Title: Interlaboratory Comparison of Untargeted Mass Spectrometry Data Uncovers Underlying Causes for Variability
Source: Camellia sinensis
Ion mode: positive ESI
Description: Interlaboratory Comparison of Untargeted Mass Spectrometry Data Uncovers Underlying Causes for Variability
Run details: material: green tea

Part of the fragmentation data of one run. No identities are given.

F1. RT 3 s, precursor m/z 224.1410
strong (>30%): 165.055 121.065 93.070
medium (5-30%): 167.915 166.058 141.961 119.049 101.951 97.969 94.074 79.054
weak (<5%): 122.067 60.081

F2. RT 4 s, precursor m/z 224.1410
strong (>30%): 165.055 93.070
medium (5-30%): 166.056 141.960 121.066 101.950 97.969 94.072 91.055 79.053
weak (<5%): 60.081

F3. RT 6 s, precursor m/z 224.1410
strong (>30%): 165.055 121.066 93.071
medium (5-30%): 167.912 166.058 141.960 101.950 97.969 79.055

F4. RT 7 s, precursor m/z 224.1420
strong (>30%): 165.056 93.071
medium (5-30%): 166.057 121.066 119.052 101.950 97.969 79.055
weak (<5%): 141.961 94.075

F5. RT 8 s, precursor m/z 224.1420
strong (>30%): 165.056 93.070
medium (5-30%): 166.059 141.959 121.066 101.950 97.969 79.054
weak (<5%): 119.051

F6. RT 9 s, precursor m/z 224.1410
strong (>30%): 165.056 121.065 93.071
medium (5-30%): 167.914 166.059 141.960 101.952 97.969 79.054
weak (<5%): 58.065

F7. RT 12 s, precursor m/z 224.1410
strong (>30%): 165.055 93.070
medium (5-30%): 166.059 121.066 101.951 97.969 79.055
weak (<5%): 58.066

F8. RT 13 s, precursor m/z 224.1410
strong (>30%): 165.055 93.070
medium (5-30%): 167.914 166.059 138.969 121.065 79.054
weak (<5%): 119.049 97.969

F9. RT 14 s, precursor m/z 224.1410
strong (>30%): 165.055
medium (5-30%): 167.913 166.059 122.069 121.066 93.071 79.055
weak (<5%): 141.961 119.051 101.950 97.970 94.074

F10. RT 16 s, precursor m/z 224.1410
strong (>30%): 165.055 93.070
medium (5-30%): 166.056 138.973 121.065 101.950 97.968 79.054
weak (<5%): 141.935 119.050

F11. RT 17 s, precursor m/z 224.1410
strong (>30%): 165.056 121.065 93.071
medium (5-30%): 166.058 101.950 97.969 79.055
weak (<5%): 94.073

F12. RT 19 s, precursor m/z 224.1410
strong (>30%): 165.055 121.065 93.070
medium (5-30%): 182.968 167.914 166.058 141.960 119.050 101.950 97.970 79.054
weak (<5%): 165.914

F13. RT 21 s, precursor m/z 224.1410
strong (>30%): 165.054 121.065 93.070
medium (5-30%): 166.057 141.959 119.051 101.949 97.969 79.054 58.065

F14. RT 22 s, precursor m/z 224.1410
strong (>30%): 165.056
medium (5-30%): 166.960 166.059 163.980 138.969 121.065 119.049 97.970 93.070 79.054
weak (<5%): 182.902 146.994 101.950

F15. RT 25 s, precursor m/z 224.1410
strong (>30%): 165.056 121.065 93.071
medium (5-30%): 166.057 79.055
weak (<5%): 94.075

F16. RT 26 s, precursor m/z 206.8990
strong (>30%): 190.107 122.926
medium (5-30%): 172.098 124.923
weak (<5%): 191.117 128.076 88.078

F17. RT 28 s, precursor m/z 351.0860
strong (>30%): 317.133 269.114 208.062 174.075
medium (5-30%): 335.160 335.137 317.091 299.127 281.110 272.061 270.119 264.103 263.060 256.082 246.051 245.049 238.070 237.127 220.061 219.111 212.100 209.974 209.066 194.081 192.058 191.103 188.093 183.047 176.073 172.062 142.064 130.086 130.050 129.054 127.041 85.029

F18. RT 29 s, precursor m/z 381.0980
strong (>30%): 219.026 201.017
medium (5-30%): 287.071 197.038 193.071 191.040 188.034 157.053 147.064 111.045

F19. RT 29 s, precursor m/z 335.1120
strong (>30%): 253.117
medium (5-30%): 319.149 319.113 301.140 301.104 283.138 265.120 263.990 254.124 246.987 225.087 219.019 217.988 216.097 208.055 203.050 200.983 199.979 193.099 175.111 174.080 173.019 148.008 145.051 129.055 127.038 114.055 112.073 110.060 109.026 70.061
weak (<5%): 320.147 245.983 183.980 162.094 111.044

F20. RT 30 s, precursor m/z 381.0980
strong (>30%): 287.071 219.027 201.016 197.040 188.034
medium (5-30%): 297.110 252.832 221.010 191.041

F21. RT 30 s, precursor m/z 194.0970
strong (>30%): 135.045 102.055
medium (5-30%): 179.080 149.026 138.067 136.046 134.957 130.087 58.065
weak (<5%): 95.059 84.080

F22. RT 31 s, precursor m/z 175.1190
strong (>30%): 158.082 84.045
medium (5-30%): 159.085 130.051 129.103
weak (<5%): 130.087

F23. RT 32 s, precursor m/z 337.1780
strong (>30%): 301.140 253.119 208.061 158.082
medium (5-30%): 319.152 302.143 283.130 265.120 256.083 255.131 254.122 238.071 237.124 226.071 221.129 209.064 194.082 185.092 176.070 175.108 130.051 114.093 111.044 97.029
weak (<5%): 257.087 239.142 187.107 172.098 164.071 112.076 81.034

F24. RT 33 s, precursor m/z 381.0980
strong (>30%): 219.028 201.017 153.020
medium (5-30%): 343.031 327.041 306.990 302.959 287.070 286.064 279.043 278.062 273.012 270.972 270.052 252.834 252.814 250.977 245.976 231.024 213.002 203.016 201.959 197.041 191.040 188.032 187.997 150.951 135.959

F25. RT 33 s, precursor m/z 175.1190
strong (>30%): 158.082 84.045
medium (5-30%): 159.085 130.050 129.103 116.006 107.001

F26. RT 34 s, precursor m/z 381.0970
strong (>30%): 343.147 306.993 304.044 291.041 288.982 270.973 260.983 246.989 246.971 219.022 201.014 197.040 191.952 191.039 153.025 153.015 150.954 150.941
medium (5-30%): 353.063 306.961 302.953 287.072 282.051 279.048 271.038 262.998 262.986 240.960 226.988 226.974 213.005 202.071 191.962 187.958 145.050 127.042

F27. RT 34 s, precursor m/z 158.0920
strong (>30%): 130.088 116.007 107.001 97.995 85.028
medium (5-30%): 140.071 137.007 130.047 117.006 114.986 112.077 111.092 108.993 107.998 105.981 102.055 86.004 84.044 79.023 76.998 72.045 69.035 67.993
weak (<5%): 144.989 109.001 99.990

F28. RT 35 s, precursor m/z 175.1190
strong (>30%): 158.082 84.045
medium (5-30%): 159.085 137.003 130.050 129.103 116.006 107.001 97.995
weak (<5%): 112.076

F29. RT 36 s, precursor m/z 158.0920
strong (>30%): 116.006 107.000 97.995
medium (5-30%): 144.989 137.002 130.088 130.049 117.004 114.986 112.076 108.996 107.999 105.980 99.993 98.994 86.004 85.028 79.021 76.999 72.045 67.993
weak (<5%): 111.093 58.987

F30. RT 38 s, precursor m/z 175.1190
strong (>30%): 158.082 116.006 107.000 84.045
medium (5-30%): 159.085 137.003 134.957 130.087 130.050 129.103 112.077 97.994
weak (<5%): 86.005 79.022 77.000

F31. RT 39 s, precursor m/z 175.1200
strong (>30%): 158.081 116.006 107.000 97.995 84.045
medium (5-30%): 159.082 137.004 134.956 130.051 129.102 76.997
weak (<5%): 118.086 108.997 107.999 86.004

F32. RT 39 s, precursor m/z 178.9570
strong (>30%): 141.959 139.000 134.955 116.006 107.001 97.969
medium (5-30%): 141.009 140.959 140.944 140.003 133.949 120.991 117.002 113.965 107.996 100.932 98.962 97.996 95.976 86.005 84.959 79.022 76.999 58.988
weak (<5%): 178.953 136.949 119.048 118.005 109.969 109.000 95.010

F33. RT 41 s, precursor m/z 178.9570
strong (>30%): 141.959 139.001 134.957 116.006 107.001 97.969 84.960
medium (5-30%): 141.004 140.944 137.999 137.027 137.003 136.959 136.935 120.991 117.005 108.994 107.998 104.926 100.933 99.937 98.990 98.962 97.994 95.975 86.005 79.019 76.998 67.993
weak (<5%): 137.965 118.922 118.085 117.915 101.953 99.976 98.976

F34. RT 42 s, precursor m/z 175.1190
strong (>30%): 158.082 116.006 107.001 84.044
medium (5-30%): 159.084 158.959 138.004 137.003 134.957 133.956 130.103 130.085 130.051 129.103 107.999 97.995 96.961 86.004 79.023 77.000
weak (<5%): 149.022 146.007 139.001 128.070 117.936

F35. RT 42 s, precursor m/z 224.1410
strong (>30%): 165.055 93.070
medium (5-30%): 166.059 121.065 79.055

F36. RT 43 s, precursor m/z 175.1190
strong (>30%): 158.082 84.045
medium (5-30%): 159.085 130.051 129.103
weak (<5%): 158.118 130.086

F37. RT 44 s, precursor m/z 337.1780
strong (>30%): 301.140 253.119 208.061 158.082
medium (5-30%): 319.150 302.143 283.128 265.118 256.081 255.132 254.121 238.071 226.071 221.128 209.065 194.081 185.094 176.072 175.108 164.071 159.085 130.051 114.092 111.046 97.029
weak (<5%): 237.123 212.093 187.107 112.077

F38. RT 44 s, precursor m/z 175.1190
strong (>30%): 158.082 84.045
medium (5-30%): 159.085 130.051 129.103
weak (<5%): 107.000

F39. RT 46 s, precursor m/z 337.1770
strong (>30%): 301.139 253.118 208.060 158.081
medium (5-30%): 320.160 319.149 302.141 291.073 283.128 265.118 257.978 256.080 254.119 238.071 226.072 221.128 212.091 194.082 187.107 185.092 181.959 179.966 176.067 175.109 172.099 159.089 129.104 114.095 111.047
weak (<5%): 258.979 254.137 209.130 207.112 180.968 150.947 112.076

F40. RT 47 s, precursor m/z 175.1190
strong (>30%): 158.082
medium (5-30%): 159.084 134.957 130.087 130.051 129.104 116.006 107.001 97.994 96.963 84.045
